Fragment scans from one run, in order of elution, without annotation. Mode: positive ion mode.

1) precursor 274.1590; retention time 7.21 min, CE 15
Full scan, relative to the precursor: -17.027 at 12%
mz_array = [54.928, 78.979, 96.076, 107.086, 117.048, 121.054, 124.067, 126.084, 152.056, 154.850, 155.082, 158.079, 166.198, 178.105, 189.041, 194.101, 197.060, 206.101, 224.272, 227.079, 234.092, 235.130, 235.851, 238.016, 242.239, 252.105, 254.993, 265.852]
intensity_array = [24, 17, 45, 37, 34, 53, 50, 41, 40, 36, 26, 44, 36, 32, 18, 24, 53, 68, 31, 30, 32, 19, 60, 93, 41, 21, 100, 32]

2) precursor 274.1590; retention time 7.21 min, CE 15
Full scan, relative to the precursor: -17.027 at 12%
mz_array = [67.048, 68.016, 78.978, 85.080, 105.913, 108.001, 110.051, 117.132, 119.082, 121.055, 121.060, 123.071, 126.080, 135.012, 146.148, 148.064, 166.076, 189.194, 215.095, 224.079, 224.111, 235.106, 252.084, 252.102, 252.244, 261.143, 266.190, 270.733]
intensity_array = [22, 28, 16, 51, 34, 42, 59, 26, 46, 37, 28, 38, 19, 21, 19, 31, 37, 40, 66, 70, 31, 19, 18, 100, 37, 91, 28, 18]

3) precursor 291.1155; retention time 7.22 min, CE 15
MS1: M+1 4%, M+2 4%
mz_array = [69.018, 71.096, 83.043, 109.072, 125.100, 136.831, 142.953, 147.002, 151.010, 159.040, 164.093, 171.103, 172.104, 178.013, 185.060, 187.030, 189.044, 212.039, 213.185, 216.108, 231.060, 256.086, 258.786, 263.119, 273.041, 273.817, 276.767, 291.117]
intensity_array = [12, 8, 10, 13, 100, 10, 20, 8, 14, 9, 19, 9, 8, 10, 14, 32, 22, 8, 13, 9, 8, 8, 7, 8, 11, 11, 7, 56]

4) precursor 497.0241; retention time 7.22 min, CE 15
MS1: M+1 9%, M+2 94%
mz_array = [52.022, 149.052, 179.029, 189.046, 200.149, 274.119, 274.774, 283.846, 302.143, 318.962, 328.678, 334.947, 345.059, 364.826, 368.072, 389.059, 394.684, 422.827, 437.874, 440.191, 441.103, 476.378, 493.741, 497.021]
intensity_array = [63, 33, 30, 26, 67, 41, 27, 33, 74, 20, 53, 27, 63, 64, 54, 33, 100, 56, 26, 57, 31, 71, 47, 87]

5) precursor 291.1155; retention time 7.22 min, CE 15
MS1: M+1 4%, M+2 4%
mz_array = [81.065, 84.078, 87.037, 125.097, 126.101, 133.089, 147.001, 171.102, 177.092, 187.028, 188.024, 189.046, 189.918, 203.064, 220.096, 224.076, 231.066, 252.105, 255.088, 266.706, 273.038]
intensity_array = [17, 19, 17, 100, 24, 9, 17, 37, 22, 16, 6, 14, 7, 10, 13, 12, 13, 7, 10, 14, 7]

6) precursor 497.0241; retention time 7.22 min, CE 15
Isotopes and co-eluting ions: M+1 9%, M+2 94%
mz_array = [99.065, 187.118, 189.048, 194.102, 224.082, 268.020, 311.164, 330.968, 361.067, 373.175, 430.115, 438.153, 440.104, 440.185, 466.328]
intensity_array = [31, 100, 34, 25, 36, 38, 22, 26, 36, 42, 31, 53, 57, 95, 25]

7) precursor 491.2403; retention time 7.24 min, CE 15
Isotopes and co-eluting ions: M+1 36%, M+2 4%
mz_array = [138.080, 143.067, 160.088, 174.829, 189.046, 191.091, 219.084, 251.814, 291.287, 294.147, 295.152, 322.302, 349.153, 351.218, 352.095, 373.225, 389.143, 392.728, 404.730, 414.164, 415.162, 418.796, 432.170, 433.175, 434.173, 486.068, 486.462, 491.235]
intensity_array = [7, 7, 11, 8, 9, 7, 9, 9, 11, 11, 13, 17, 11, 12, 9, 9, 8, 10, 11, 8, 13, 7, 100, 44, 15, 9, 8, 11]

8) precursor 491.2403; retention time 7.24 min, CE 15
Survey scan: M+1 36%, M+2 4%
mz_array = [100.068, 112.069, 135.109, 149.087, 157.087, 163.102, 175.033, 191.093, 193.122, 208.123, 248.149, 284.722, 287.784, 294.147, 333.224, 336.245, 358.389, 377.113, 386.171, 401.021, 408.828, 414.162, 414.170, 426.086, 432.173, 433.179, 434.185, 491.242]
intensity_array = [5, 4, 5, 4, 4, 3, 6, 6, 6, 5, 4, 10, 4, 30, 5, 6, 5, 5, 12, 6, 4, 8, 4, 4, 100, 24, 5, 15]

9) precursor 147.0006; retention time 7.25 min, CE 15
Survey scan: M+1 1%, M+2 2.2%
mz_array = [68.905, 96.888, 96.911, 116.126, 126.849, 126.964, 127.939]
intensity_array = [68, 53, 100, 59, 43, 84, 76]

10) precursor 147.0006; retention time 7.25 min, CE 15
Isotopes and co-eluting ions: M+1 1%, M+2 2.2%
mz_array = [73.934, 77.338, 81.092, 93.711, 100.346, 121.312, 135.804]
intensity_array = [54, 28, 24, 40, 19, 56, 100]

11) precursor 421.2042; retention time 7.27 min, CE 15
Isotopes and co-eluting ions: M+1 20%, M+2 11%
mz_array = [59.023, 75.108, 99.041, 138.081, 189.045, 189.890, 224.111, 225.896, 227.278, 239.909, 250.008, 270.785, 289.923, 292.876, 294.775, 302.117, 317.337, 346.130, 347.886, 362.137, 363.128, 363.139, 365.133, 368.654, 376.951, 390.432, 394.137, 396.048]
intensity_array = [21, 21, 42, 23, 27, 15, 56, 30, 21, 14, 17, 14, 18, 25, 15, 22, 15, 18, 26, 100, 15, 21, 32, 15, 18, 25, 20, 17]

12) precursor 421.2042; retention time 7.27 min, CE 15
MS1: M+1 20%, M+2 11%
mz_array = [112.069, 126.054, 135.036, 153.101, 189.042, 199.103, 206.103, 208.978, 224.077, 224.109, 224.115, 225.035, 238.247, 246.027, 246.864, 251.082, 258.088, 281.116, 282.106, 290.139, 293.916, 333.865, 338.187, 345.130, 362.133, 363.135, 382.138, 384.686]
intensity_array = [14, 7, 10, 6, 14, 18, 21, 10, 14, 20, 17, 19, 12, 8, 8, 8, 7, 11, 14, 7, 8, 9, 6, 11, 100, 46, 15, 9]

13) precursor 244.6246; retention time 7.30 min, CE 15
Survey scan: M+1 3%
mz_array = [53.932, 69.942, 96.047, 100.009, 110.986, 148.847, 162.969, 170.138, 170.957, 182.122, 185.964, 186.098, 189.041, 189.047, 203.151, 221.158, 226.790, 233.079, 236.136, 238.148]
intensity_array = [26, 34, 16, 17, 14, 20, 46, 17, 36, 43, 100, 42, 11, 34, 41, 23, 30, 20, 21, 17]

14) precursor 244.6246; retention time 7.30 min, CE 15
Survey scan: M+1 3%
mz_array = [126.085, 127.961, 130.051, 143.107, 144.885, 164.092, 178.076, 189.046, 203.006, 210.043, 210.974, 224.079]
intensity_array = [49, 36, 53, 66, 64, 100, 53, 38, 53, 28, 34, 79]

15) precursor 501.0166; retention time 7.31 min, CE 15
mz_array = [83.086, 98.986, 167.082, 173.185, 224.083, 233.154, 257.080, 278.783, 290.029, 290.714, 308.752, 310.707, 314.360, 318.202, 319.956, 334.127, 388.051, 394.228, 417.820, 422.081, 444.177, 445.162, 445.451, 452.483, 456.737, 457.866, 470.652, 473.188]
intensity_array = [33, 56, 32, 50, 28, 49, 30, 39, 93, 27, 71, 26, 30, 22, 22, 28, 37, 25, 34, 100, 66, 46, 26, 26, 30, 56, 30, 26]

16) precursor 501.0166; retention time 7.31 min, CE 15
mz_array = [78.077, 84.070, 115.962, 152.099, 187.114, 189.043, 208.082, 219.135, 251.876, 258.058, 265.143, 266.754, 293.951, 318.804, 344.000, 353.177, 362.192, 362.712, 441.191, 444.170, 444.180, 444.194, 445.171, 453.827, 453.873, 462.730, 482.117, 492.541]
intensity_array = [44, 29, 22, 21, 38, 23, 36, 29, 38, 26, 63, 36, 32, 20, 43, 30, 31, 24, 20, 99, 100, 36, 52, 38, 64, 24, 26, 27]

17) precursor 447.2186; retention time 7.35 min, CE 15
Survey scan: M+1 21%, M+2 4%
mz_array = [78.981, 109.095, 112.069, 121.093, 123.036, 136.104, 164.095, 165.068, 165.080, 201.141, 201.982, 214.753, 222.133, 223.136, 234.069, 246.228, 268.131, 268.163, 270.913, 387.165, 388.150, 388.167, 389.153, 389.164, 390.144, 417.313, 428.237, 447.219]
intensity_array = [9, 8, 7, 12, 10, 9, 16, 8, 29, 19, 8, 8, 63, 9, 7, 9, 10, 8, 10, 30, 100, 18, 28, 21, 26, 8, 12, 50]

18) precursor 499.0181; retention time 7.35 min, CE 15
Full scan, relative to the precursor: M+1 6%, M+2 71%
mz_array = [121.089, 121.096, 125.100, 146.119, 147.005, 154.043, 165.146, 167.192, 196.198, 250.892, 316.850, 330.818, 339.903, 342.023, 345.120, 370.421, 388.148, 397.919, 400.826, 419.720, 440.190, 442.183, 444.172, 444.187, 460.100]
intensity_array = [12, 17, 29, 40, 14, 27, 33, 88, 32, 33, 23, 15, 33, 14, 25, 25, 17, 49, 13, 20, 15, 24, 36, 100, 52]

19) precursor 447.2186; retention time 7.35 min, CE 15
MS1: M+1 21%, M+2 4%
mz_array = [94.062, 112.067, 137.085, 163.112, 164.094, 165.079, 193.122, 209.867, 215.059, 222.132, 223.135, 230.895, 249.139, 252.148, 268.132, 273.047, 278.086, 312.353, 325.165, 370.163, 387.162, 387.168, 388.149, 388.169, 389.145, 389.152, 389.176, 447.221]
intensity_array = [4, 10, 7, 5, 10, 10, 5, 6, 5, 51, 9, 5, 11, 6, 9, 6, 5, 6, 5, 5, 33, 12, 100, 10, 21, 39, 5, 45]

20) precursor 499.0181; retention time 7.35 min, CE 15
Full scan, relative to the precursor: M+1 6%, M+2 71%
mz_array = [134.986, 147.085, 151.111, 165.076, 168.090, 179.027, 189.044, 224.074, 242.069, 277.168, 286.180, 298.918, 305.163, 306.178, 323.836, 359.419, 360.165, 402.183, 411.267, 440.191, 441.180, 444.180]
intensity_array = [20, 16, 86, 33, 40, 16, 53, 52, 15, 16, 18, 19, 18, 43, 22, 20, 26, 16, 75, 26, 37, 100]

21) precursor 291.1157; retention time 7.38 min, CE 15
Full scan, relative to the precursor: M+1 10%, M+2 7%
mz_array = [53.044, 84.075, 88.892, 93.063, 109.946, 119.009, 124.040, 125.098, 126.090, 126.106, 128.991, 144.073, 144.142, 171.101, 171.902, 187.059, 218.170, 223.034, 223.086, 224.075, 233.050, 243.115, 246.147, 249.088, 263.839, 267.076, 268.023, 291.114]
intensity_array = [18, 19, 10, 56, 11, 13, 17, 100, 13, 8, 20, 10, 11, 49, 22, 54, 18, 9, 9, 33, 10, 18, 15, 16, 11, 14, 11, 83]

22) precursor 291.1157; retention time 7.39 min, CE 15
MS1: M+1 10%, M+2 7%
mz_array = [93.065, 95.055, 104.848, 110.051, 114.079, 121.057, 125.098, 140.865, 143.040, 147.003, 150.079, 164.096, 171.102, 177.099, 189.044, 189.137, 195.821, 205.035, 209.104, 216.049, 224.086, 224.777, 229.037, 232.233, 242.098, 245.889, 247.122, 291.117]
intensity_array = [13, 8, 7, 6, 6, 8, 100, 9, 4, 16, 6, 5, 17, 8, 33, 5, 4, 15, 4, 6, 6, 6, 7, 6, 6, 17, 6, 32]

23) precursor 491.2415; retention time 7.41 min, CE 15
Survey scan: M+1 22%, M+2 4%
mz_array = [53.006, 57.993, 119.927, 126.047, 152.094, 163.105, 167.167, 175.007, 191.093, 209.102, 218.100, 219.082, 221.176, 229.222, 294.146, 300.815, 308.233, 328.302, 363.211, 372.859, 375.454, 398.185, 404.182, 415.854, 432.171, 433.176, 489.241, 491.243]
intensity_array = [7, 9, 5, 5, 6, 5, 5, 6, 9, 6, 9, 6, 6, 8, 12, 8, 6, 5, 9, 16, 8, 5, 5, 7, 100, 22, 7, 17]

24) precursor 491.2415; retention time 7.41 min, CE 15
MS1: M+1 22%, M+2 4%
mz_array = [121.055, 124.069, 191.091, 237.096, 266.160, 276.139, 289.171, 293.128, 294.149, 295.149, 370.736, 386.175, 401.167, 406.775, 414.162, 415.755, 420.466, 432.173, 433.173, 433.180, 433.237, 434.172, 434.186, 435.174, 439.777, 463.279, 486.572, 491.238]
intensity_array = [4, 5, 5, 8, 8, 8, 4, 6, 9, 8, 4, 10, 4, 4, 12, 8, 4, 100, 30, 12, 4, 10, 6, 12, 5, 7, 5, 30]

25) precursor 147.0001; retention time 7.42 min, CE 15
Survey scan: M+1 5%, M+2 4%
mz_array = [54.974, 89.063, 92.988, 104.911, 105.028, 116.940, 128.045, 142.037]
intensity_array = [16, 19, 56, 30, 22, 37, 100, 25]

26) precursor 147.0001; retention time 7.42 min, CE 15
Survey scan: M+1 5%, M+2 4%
mz_array = [50.946, 67.217, 79.008, 120.844, 132.452]
intensity_array = [44, 100, 17, 24, 42]

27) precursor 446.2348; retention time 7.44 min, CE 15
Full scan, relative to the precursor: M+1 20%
mz_array = [58.000, 84.041, 95.083, 121.097, 137.063, 137.109, 165.078, 166.083, 187.771, 194.103, 214.763, 221.150, 222.133, 223.136, 243.067, 249.142, 250.122, 255.018, 268.134, 316.668, 341.062, 387.165, 388.149, 388.169, 389.150, 407.151, 424.473, 446.232]
intensity_array = [12, 5, 4, 6, 8, 4, 15, 8, 6, 9, 4, 9, 40, 21, 15, 18, 7, 11, 8, 5, 5, 74, 100, 17, 34, 5, 11, 23]

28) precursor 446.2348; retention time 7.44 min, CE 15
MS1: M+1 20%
mz_array = [97.095, 109.093, 113.072, 117.132, 136.104, 137.062, 137.085, 150.046, 152.097, 158.050, 164.094, 165.081, 206.101, 222.132, 242.066, 249.139, 250.121, 251.145, 267.148, 333.845, 387.165, 388.148, 388.174, 389.141, 389.153, 389.172, 429.178, 446.234]
intensity_array = [11, 5, 4, 4, 4, 4, 9, 4, 5, 4, 8, 6, 4, 40, 6, 16, 5, 4, 10, 8, 69, 100, 13, 9, 16, 5, 5, 15]

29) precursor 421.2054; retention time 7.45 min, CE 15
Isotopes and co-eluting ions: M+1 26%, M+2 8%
mz_array = [69.952, 93.995, 112.068, 165.009, 178.007, 178.111, 189.040, 196.123, 216.753, 224.113, 230.888, 261.713, 271.838, 288.800, 312.220, 320.130, 321.919, 336.706, 345.708, 350.133, 362.016, 362.136, 363.133, 373.143, 382.804, 393.822, 398.072, 413.032]
intensity_array = [18, 14, 20, 28, 16, 20, 17, 24, 11, 48, 22, 14, 42, 15, 16, 11, 15, 19, 11, 12, 28, 100, 25, 15, 29, 11, 18, 20]

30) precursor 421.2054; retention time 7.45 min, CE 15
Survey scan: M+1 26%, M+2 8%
mz_array = [97.058, 99.125, 134.828, 167.053, 178.073, 178.110, 191.133, 196.116, 200.096, 224.077, 224.107, 230.931, 253.314, 295.823, 302.102, 321.344, 321.663, 327.034, 344.125, 346.146, 362.135, 363.138, 364.122, 364.147, 365.132, 369.913, 403.340, 421.210]
intensity_array = [4, 4, 6, 4, 8, 9, 4, 6, 4, 7, 12, 9, 4, 4, 5, 15, 5, 4, 14, 7, 100, 23, 5, 11, 6, 5, 5, 5]

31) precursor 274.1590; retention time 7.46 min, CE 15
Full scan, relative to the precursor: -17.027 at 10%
mz_array = [78.980, 95.043, 98.001, 98.075, 104.973, 109.056, 128.912, 145.163, 150.029, 155.082, 159.986, 162.858, 162.882, 166.073, 173.948, 180.089, 180.156, 185.065, 189.001, 189.046, 192.221, 203.122, 216.776, 221.837, 245.142, 252.101, 261.051, 264.151]
intensity_array = [34, 31, 30, 35, 25, 38, 100, 34, 79, 75, 34, 48, 62, 65, 75, 39, 31, 36, 97, 44, 32, 100, 44, 25, 40, 69, 74, 91]

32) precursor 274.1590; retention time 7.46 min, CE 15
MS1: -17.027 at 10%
mz_array = [84.039, 85.889, 93.065, 112.069, 121.054, 122.058, 122.089, 124.839, 126.081, 131.169, 149.052, 150.080, 154.144, 155.888, 166.072, 189.043, 206.086, 206.099, 222.144, 233.198, 251.117, 252.105, 261.264, 262.143]
intensity_array = [35, 44, 57, 69, 24, 31, 57, 24, 44, 32, 40, 32, 100, 26, 28, 37, 37, 22, 75, 60, 22, 57, 62, 41]

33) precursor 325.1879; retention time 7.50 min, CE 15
mz_array = [74.091, 96.051, 154.081, 169.091, 175.813, 197.133, 204.895, 209.950, 210.095, 222.195, 238.122, 238.135, 246.770, 250.736, 252.105, 263.889, 265.998, 266.120, 267.122, 268.134, 269.141, 269.234, 277.096, 283.048, 286.113, 292.102, 298.888, 313.732]
intensity_array = [9, 14, 9, 9, 11, 33, 9, 8, 30, 11, 14, 9, 34, 8, 9, 39, 8, 100, 14, 9, 9, 17, 17, 9, 17, 15, 11, 12]

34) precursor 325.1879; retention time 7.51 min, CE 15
mz_array = [78.999, 95.081, 105.061, 111.072, 112.997, 115.111, 126.082, 137.088, 148.036, 157.091, 179.113, 189.040, 189.046, 196.100, 206.109, 207.056, 208.082, 220.114, 229.986, 238.130, 253.143, 266.120, 267.143, 268.130, 288.049, 301.298, 310.005, 325.191]
intensity_array = [7, 13, 9, 7, 9, 8, 13, 18, 11, 8, 19, 9, 13, 8, 11, 6, 6, 7, 13, 8, 14, 100, 19, 6, 7, 20, 28, 36]

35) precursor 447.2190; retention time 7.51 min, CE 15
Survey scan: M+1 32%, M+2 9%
mz_array = [80.900, 100.134, 120.075, 137.088, 165.079, 179.906, 222.133, 223.839, 249.140, 250.031, 268.134, 271.240, 350.927, 353.853, 362.928, 377.164, 387.162, 388.150, 388.167, 389.145, 389.156, 390.145, 390.167, 393.679, 394.681, 398.978, 437.976, 447.218]
intensity_array = [5, 6, 6, 8, 29, 6, 60, 7, 11, 8, 6, 7, 5, 7, 11, 9, 30, 100, 32, 24, 37, 14, 6, 7, 6, 6, 10, 11]

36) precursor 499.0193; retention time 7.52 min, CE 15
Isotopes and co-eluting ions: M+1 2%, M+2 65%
mz_array = [129.848, 150.079, 152.061, 165.976, 174.903, 181.029, 189.043, 190.199, 193.117, 194.096, 277.009, 301.894, 333.225, 334.748, 338.674, 341.872, 354.291, 355.941, 426.175, 436.475, 440.160, 440.187, 440.195, 444.167, 444.175, 463.069, 472.851, 480.000]
intensity_array = [21, 22, 20, 20, 33, 59, 22, 21, 21, 83, 34, 45, 65, 22, 28, 100, 22, 30, 29, 31, 21, 49, 20, 36, 74, 48, 30, 22]

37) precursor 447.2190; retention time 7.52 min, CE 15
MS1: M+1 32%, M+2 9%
mz_array = [97.093, 136.104, 137.060, 137.083, 164.096, 165.080, 177.132, 215.051, 215.057, 222.133, 223.135, 249.140, 267.152, 268.134, 272.890, 387.167, 388.147, 388.153, 388.167, 389.139, 389.151, 389.159, 389.185, 390.155, 390.166, 391.140, 391.151, 447.222]
intensity_array = [14, 6, 6, 10, 8, 34, 6, 8, 7, 65, 12, 8, 6, 6, 6, 52, 93, 100, 30, 7, 44, 35, 9, 11, 9, 6, 6, 59]

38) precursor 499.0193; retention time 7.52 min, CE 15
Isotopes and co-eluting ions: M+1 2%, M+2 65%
mz_array = [78.981, 99.061, 136.107, 147.000, 154.041, 177.029, 180.119, 189.041, 211.076, 224.076, 232.119, 237.141, 280.268, 337.153, 344.896, 385.151, 395.720, 402.178, 439.018, 441.181, 441.191, 444.089, 444.180, 452.821, 466.885, 495.937]
intensity_array = [13, 88, 40, 34, 29, 19, 41, 67, 41, 13, 14, 28, 17, 13, 21, 15, 15, 14, 25, 10, 22, 27, 100, 46, 21, 11]

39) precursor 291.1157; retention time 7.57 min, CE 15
mz_array = [55.058, 57.054, 68.950, 86.933, 87.116, 98.090, 107.148, 125.099, 126.101, 135.122, 141.966, 148.101, 154.986, 171.026, 171.101, 182.126, 189.040, 190.051, 216.054, 219.180, 241.805, 248.254, 252.108, 252.205, 253.043, 285.916, 291.113, 291.120]
intensity_array = [14, 22, 12, 42, 13, 10, 11, 100, 15, 10, 12, 16, 25, 14, 38, 20, 19, 11, 33, 20, 38, 46, 27, 21, 15, 13, 45, 23]

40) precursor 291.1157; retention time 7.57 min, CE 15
mz_array = [84.074, 107.970, 109.068, 125.098, 126.096, 126.101, 139.011, 144.112, 147.002, 148.006, 154.997, 166.075, 171.105, 173.110, 187.026, 189.044, 200.011, 205.083, 216.056, 224.073, 224.784, 235.131, 291.114]
intensity_array = [12, 5, 11, 100, 4, 11, 9, 6, 6, 13, 5, 8, 6, 7, 24, 25, 5, 5, 11, 4, 23, 8, 19]

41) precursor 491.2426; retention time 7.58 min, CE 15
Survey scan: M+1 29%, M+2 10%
mz_array = [113.071, 138.883, 163.103, 174.117, 185.118, 191.095, 219.798, 238.126, 248.148, 281.275, 294.149, 324.268, 344.229, 357.155, 386.173, 396.152, 405.294, 414.162, 427.170, 431.195, 431.998, 432.171, 433.052, 433.175, 439.068, 464.049, 468.485, 491.242]
intensity_array = [3, 3, 7, 4, 3, 5, 3, 5, 3, 5, 29, 4, 6, 5, 10, 4, 4, 10, 6, 4, 3, 100, 7, 5, 5, 4, 4, 23]

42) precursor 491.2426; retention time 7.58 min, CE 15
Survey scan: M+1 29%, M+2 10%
mz_array = [93.066, 102.057, 107.079, 109.093, 135.106, 145.092, 147.000, 163.099, 173.084, 177.102, 191.092, 210.103, 266.158, 294.146, 295.151, 369.026, 386.164, 414.157, 414.168, 418.945, 423.146, 431.914, 432.173, 433.172, 433.178, 434.177, 448.101, 491.240]
intensity_array = [4, 6, 4, 5, 5, 5, 6, 8, 4, 4, 13, 4, 4, 6, 6, 4, 5, 4, 6, 5, 4, 4, 100, 14, 26, 5, 4, 35]

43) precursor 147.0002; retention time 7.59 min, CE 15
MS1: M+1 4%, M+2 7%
mz_array = [64.928, 69.099, 120.038, 131.829, 132.947]
intensity_array = [42, 100, 83, 54, 35]

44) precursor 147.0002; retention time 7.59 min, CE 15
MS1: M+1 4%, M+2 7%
mz_array = [50.708, 52.384, 56.836, 74.093, 110.370, 122.274]
intensity_array = [28, 23, 16, 14, 22, 100]

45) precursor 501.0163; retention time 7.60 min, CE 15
mz_array = [67.007, 100.068, 173.084, 178.074, 221.012, 237.211, 246.981, 261.135, 294.331, 300.138, 338.170, 361.383, 367.759, 393.083, 398.174, 405.197, 408.862, 413.170, 414.189, 422.245, 426.301, 428.162, 428.954, 436.361, 439.117, 443.188, 444.183, 466.867]
intensity_array = [18, 21, 19, 19, 17, 39, 43, 26, 18, 29, 27, 29, 20, 20, 26, 19, 25, 18, 29, 25, 22, 21, 21, 19, 24, 29, 100, 24]

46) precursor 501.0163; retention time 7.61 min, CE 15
mz_array = [111.058, 134.086, 154.100, 159.093, 219.139, 222.890, 236.163, 259.300, 266.112, 307.080, 307.898, 329.863, 340.809, 344.079, 361.263, 387.140, 431.429, 440.536, 442.195, 444.173, 445.169, 445.188, 454.368, 457.205, 469.175, 476.042, 482.552, 495.069]
intensity_array = [14, 16, 20, 11, 11, 28, 17, 12, 13, 13, 13, 12, 24, 20, 23, 13, 18, 25, 11, 100, 27, 61, 22, 14, 18, 16, 16, 13]

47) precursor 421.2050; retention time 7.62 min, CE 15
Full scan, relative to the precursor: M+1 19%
mz_array = [78.981, 90.115, 94.063, 136.965, 139.069, 167.059, 190.910, 197.121, 202.181, 208.121, 214.849, 224.111, 242.128, 243.900, 270.311, 283.313, 297.879, 327.272, 340.043, 340.196, 344.130, 361.003, 362.136, 363.132, 363.145, 364.141, 388.770, 413.121]
intensity_array = [10, 35, 14, 15, 12, 17, 14, 10, 12, 15, 22, 55, 14, 37, 12, 22, 12, 11, 19, 10, 15, 10, 100, 17, 18, 15, 11, 12]

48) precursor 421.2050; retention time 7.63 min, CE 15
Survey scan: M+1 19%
mz_array = [72.037, 121.057, 121.961, 122.062, 139.061, 140.059, 154.077, 174.801, 178.109, 178.114, 196.082, 196.118, 197.123, 224.115, 290.069, 333.306, 337.410, 361.202, 362.135, 363.120, 363.132, 363.144, 363.658, 364.158, 404.680, 404.755, 407.098, 409.116]
intensity_array = [4, 5, 5, 5, 6, 4, 5, 8, 6, 5, 6, 9, 6, 43, 8, 5, 4, 5, 100, 4, 16, 4, 8, 9, 4, 4, 4, 4]

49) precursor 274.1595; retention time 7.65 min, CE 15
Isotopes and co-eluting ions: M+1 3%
mz_array = [58.060, 78.978, 80.044, 110.054, 120.071, 121.057, 126.084, 148.064, 159.069, 161.089, 178.071, 185.953, 189.037, 202.164, 206.102, 224.076, 224.115, 244.151, 252.110, 252.115, 254.031, 267.061]
intensity_array = [38, 51, 92, 37, 37, 53, 37, 30, 34, 32, 100, 49, 55, 36, 77, 57, 42, 68, 90, 38, 43, 51]

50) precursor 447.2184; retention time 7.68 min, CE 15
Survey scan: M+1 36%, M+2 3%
mz_array = [84.038, 93.065, 112.069, 121.091, 136.102, 146.087, 165.077, 222.133, 249.144, 267.151, 268.136, 281.141, 313.089, 320.931, 348.191, 363.870, 385.957, 387.167, 388.150, 388.172, 389.149, 389.170, 390.143, 390.157, 397.938, 408.072, 415.377, 447.219]
intensity_array = [6, 6, 5, 8, 6, 5, 7, 79, 13, 18, 13, 7, 5, 5, 11, 5, 7, 38, 100, 13, 23, 9, 11, 6, 7, 5, 7, 27]

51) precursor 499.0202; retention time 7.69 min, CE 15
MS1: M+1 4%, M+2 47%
mz_array = [99.062, 105.056, 111.061, 112.066, 152.059, 164.095, 204.885, 221.129, 229.032, 278.161, 324.156, 339.124, 379.188, 391.317, 401.176, 404.297, 424.273, 436.935, 440.163, 440.186, 441.163, 441.192, 444.166, 444.176, 444.185, 446.927, 451.167, 463.515]
intensity_array = [14, 21, 42, 24, 11, 35, 10, 15, 17, 17, 14, 17, 11, 16, 11, 13, 59, 11, 32, 17, 13, 31, 25, 100, 51, 11, 88, 17]

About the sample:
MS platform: Waters SYNAPT G2-S
